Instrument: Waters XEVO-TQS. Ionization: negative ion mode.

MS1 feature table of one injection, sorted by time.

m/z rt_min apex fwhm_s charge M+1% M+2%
334.438 4.96 3.3e6 51 - - -
112.936 4.96 2.5e6 39 - - -
61.573 4.96 2.5e6 12 - - -
276.553 4.96 2.1e6 47 - - -
225.517 4.96 2.1e6 14 - - -
183.252 4.96 1.9e6 22 - - -
336.615 4.96 1.8e6 18 - - -
157.253 4.96 1.7e6 22 - - -
59.331 5.00 1.2e7 14 - - -
59.395 5.00 6.8e6 10 - - -
61.829 5.00 5.7e6 12 - - -
233.329 5.00 5.6e6 18 - - -
332.517 5.00 4.8e6 77 - - -
330.916 5.00 4.2e6 16 - - -
237.300 5.00 3.8e6 16 - - -
223.276 5.00 3.1e6 31 - - -
333.029 5.00 3.1e6 53 - - -
224.428 5.00 3.1e6 39 - - -
232.113 5.00 2.9e6 18 - - -
181.203 5.00 2.5e6 57 - - -
331.172 5.00 2.5e6 35 - - -
134.198 5.00 2.5e6 39 - - -
325.217 5.00 2.2e6 16 - - -
276.489 5.00 2.2e6 39 - - -
328.547 5.00 1.9e6 45 - - -
259.648 5.00 1.9e6 31 - - -
183.316 5.00 1.8e6 35 - - -
328.419 5.00 1.7e6 14 - - -
247.353 5.00 1.6e6 22 - - -
231.152 5.03 1.4e7 22 - - -
58.499 5.03 1.2e7 14 - - -
133.301 5.03 8.5e6 14 - - -
135.351 5.03 7.3e6 12 - - -
58.434 5.03 7.0e6 14 - - -
332.389 5.03 4.6e6 18 - - -
332.901 5.03 3.8e6 16 - - -
330.852 5.03 3.3e6 20 - - -
62.085 5.03 3.2e6 12 - - -
233.457 5.03 2.9e6 12 - - -
322.656 5.03 2.7e6 33 - - -
322.464 5.03 2.5e6 71 - - -
325.025 5.03 2.3e6 45 - - -
276.617 5.03 2.1e6 16 - - -
331.108 5.03 1.9e6 16 - - -
326.626 5.03 1.8e6 27 - - -
133.237 5.06 1.4e7 14 - - -
135.287 5.06 1.4e7 12 - - -
136.504 5.06 9.4e6 65 - - -
231.216 5.06 8.0e6 14 - - -
61.765 5.06 5.5e6 16 - - -
61.637 5.06 3.4e6 8 - - -
334.310 5.06 3.3e6 20 - - -
221.483 5.06 3.1e6 27 - - -
324.385 5.06 2.9e6 27 - - -
322.720 5.06 2.4e6 37 - - -
189.592 5.06 2.3e6 22 - - -
322.400 5.06 2.1e6 20 - - -
327.010 5.06 1.8e6 24 - - -
138.553 5.06 1.7e6 10 - - -
233.521 5.06 1.3e6 39 - - -
137.208 5.10 7.3e6 16 - - -
235.378 5.10 3.8e6 39 - - -
62.021 5.10 2.9e6 10 - - -
334.374 5.10 2.5e6 16 - - -
169.484 5.10 2.5e6 18 - - -
182.804 5.10 2.2e6 59 - - -
326.754 5.10 2.1e6 20 - - -
278.602 5.10 2.1e6 14 - - -
189.784 5.10 2.1e6 18 - - -
221.355 5.10 1.8e6 20 - - -
146.750 5.10 1.6e6 12 - - -
237.043 5.13 7.1e6 53 - - -
236.339 5.13 6.9e6 90 - - -
238.644 5.13 3.7e6 45 - - -
213.222 5.13 3.3e6 14 - - -
159.622 5.13 3.0e6 37 - - -
226.093 5.13 2.8e6 27 - - -
225.773 5.13 2.8e6 35 - - -
277.065 5.13 2.1e6 22 - - -
190.105 5.13 2.0e6 14 - - -
189.656 5.13 2.0e6 16 - - -
159.430 5.13 1.8e6 37 - - -
276.681 5.13 1.7e6 18 - - -
160.006 5.13 1.7e6 22 - - -
230.256 5.20 7.9e6 24 - - -
224.364 5.20 2.4e6 31 - - -
189.272 5.20 2.3e6 39 - - -
221.739 5.23 4.6e6 29 - - -
257.342 5.23 2.8e6 33 - - -
225.645 5.23 2.4e6 63 - - -
217.192 5.23 2.1e6 10 - - -
234.226 5.27 9.2e6 18 - - -
222.123 5.27 2.6e6 43 - - -
322.912 5.27 2.1e6 37 - - -
255.101 5.27 2.1e6 51 - - -
226.029 5.27 2.0e6 18 - - -
259.904 5.27 1.8e6 31 - - -
257.983 5.30 4.6e6 92 - - -
255.165 5.30 2.8e6 39 - - -
255.357 5.34 5.1e6 122 - - -
203.040 5.34 3.8e6 12 - - -
256.254 5.34 3.4e6 39 - - -
133.365 5.37 5.4e6 14 - - -
257.535 5.37 4.3e6 106 - - -
61.637 5.37 4.2e6 12 - - -
253.628 5.37 3.8e6 120 - - -
332.773 5.37 3.5e6 20 - - -
203.104 5.37 3.5e6 35 - - -
62.149 5.37 3.1e6 33 - - -
233.457 5.37 2.9e6 27 - - -
226.349 5.37 2.8e6 47 - - -
160.198 5.37 2.4e6 37 - - -
159.366 5.37 2.4e6 27 - - -
278.666 5.37 2.3e6 12 - - -
276.489 5.37 1.9e6 20 - - -
312.987 5.37 1.9e6 14 - - -
246.649 5.37 1.7e6 20 - - -
259.520 5.37 1.4e6 22 - - -
333.093 5.40 5.7e6 10 - - -
137.272 5.40 5.2e6 16 - - -
231.280 5.40 4.9e6 14 - - -
221.547 5.40 4.1e6 43 - - -
231.344 5.40 3.9e6 10 - - -
330.468 5.40 3.6e6 22 - - -
221.611 5.40 3.6e6 18 - - -
62.085 5.40 3.4e6 16 - - -
62.277 5.40 3.3e6 12 - - -
62.213 5.40 3.1e6 14 - - -
258.175 5.40 3.1e6 33 - - -
255.037 5.40 3.0e6 20 - - -
222.059 5.40 2.8e6 61 - - -
146.942 5.40 2.7e6 31 - - -
61.573 5.40 2.6e6 14 - - -
325.153 5.40 2.3e6 12 - - -
278.858 5.40 2.3e6 53 - - -
227.246 5.40 2.0e6 18 - - -
237.300 5.40 2.0e6 8 - - -
187.799 5.40 1.9e6 18 - - -
258.239 5.40 1.8e6 16 - - -
59.331 5.44 1.4e7 12 - - -
135.287 5.44 1.4e7 14 - - -
136.632 5.44 1.2e7 18 - - -
58.499 5.44 1.1e7 14 - - -
255.934 5.44 6.7e6 102 - - -
59.395 5.44 4.8e6 10 - - -
61.893 5.44 4.0e6 14 - - -
278.602 5.44 3.0e6 24 - - -
212.582 5.44 2.9e6 88 - - -
158.341 5.44 2.7e6 29 - - -
134.198 5.44 2.5e6 14 - - -
113.192 5.44 2.2e6 18 - - -
330.340 5.44 2.1e6 12 - - -
326.562 5.44 2.0e6 29 - - -
112.936 5.44 2.0e6 10 - - -
156.356 5.44 1.9e6 10 - - -
277.129 5.44 1.6e6 18 - - -
133.301 5.47 9.6e6 16 - - -
58.434 5.47 7.6e6 16 - - -
135.351 5.47 7.5e6 14 - - -
255.421 5.47 7.1e6 43 - - -
158.277 5.47 3.9e6 18 - - -
137.336 5.47 3.9e6 10 - - -
330.404 5.47 3.2e6 18 - - -
182.868 5.47 2.7e6 37 - - -
276.873 5.47 2.7e6 82 - - -
226.413 5.47 2.7e6 24 - - -
247.033 5.47 2.6e6 20 - - -
322.528 5.47 2.6e6 10 - - -
182.612 5.47 2.3e6 39 - - -
226.157 5.47 2.2e6 14 - - -
247.545 5.47 1.9e6 22 - - -
146.622 5.47 1.7e6 16 - - -
237.107 5.51 7.1e6 47 - - -
255.678 5.51 6.2e6 82 - - -
253.564 5.51 4.9e6 59 - - -
159.814 5.51 3.1e6 39 - - -
225.581 5.51 2.7e6 45 - - -
247.225 5.51 2.5e6 14 - - -
182.548 5.51 2.3e6 18 - - -
330.660 5.51 2.1e6 18 - - -
278.410 5.51 2.0e6 22 - - -
188.696 5.51 2.0e6 16 - - -
331.108 5.51 2.0e6 8 - - -
168.395 5.51 1.9e6 14 - - -
221.355 5.51 1.6e6 16 - - -
257.919 5.54 4.4e6 77 - - -
278.538 5.54 2.4e6 43 - - -
253.821 5.57 5.2e6 41 - - -
223.276 5.57 5.1e6 8 - - -
238.900 5.57 4.3e6 27 - - -
239.028 5.57 4.1e6 27 - - -
253.500 5.57 3.5e6 65 - - -
238.708 5.57 3.2e6 12 - - -
238.580 5.57 3.1e6 35 - - -
222.827 5.57 3.0e6 10 - - -
238.836 5.57 2.8e6 27 - - -
223.340 5.61 4.2e6 18 - - -
254.077 5.61 4.1e6 41 - - -
253.372 5.61 3.9e6 65 - - -
238.964 5.61 3.9e6 14 - - -
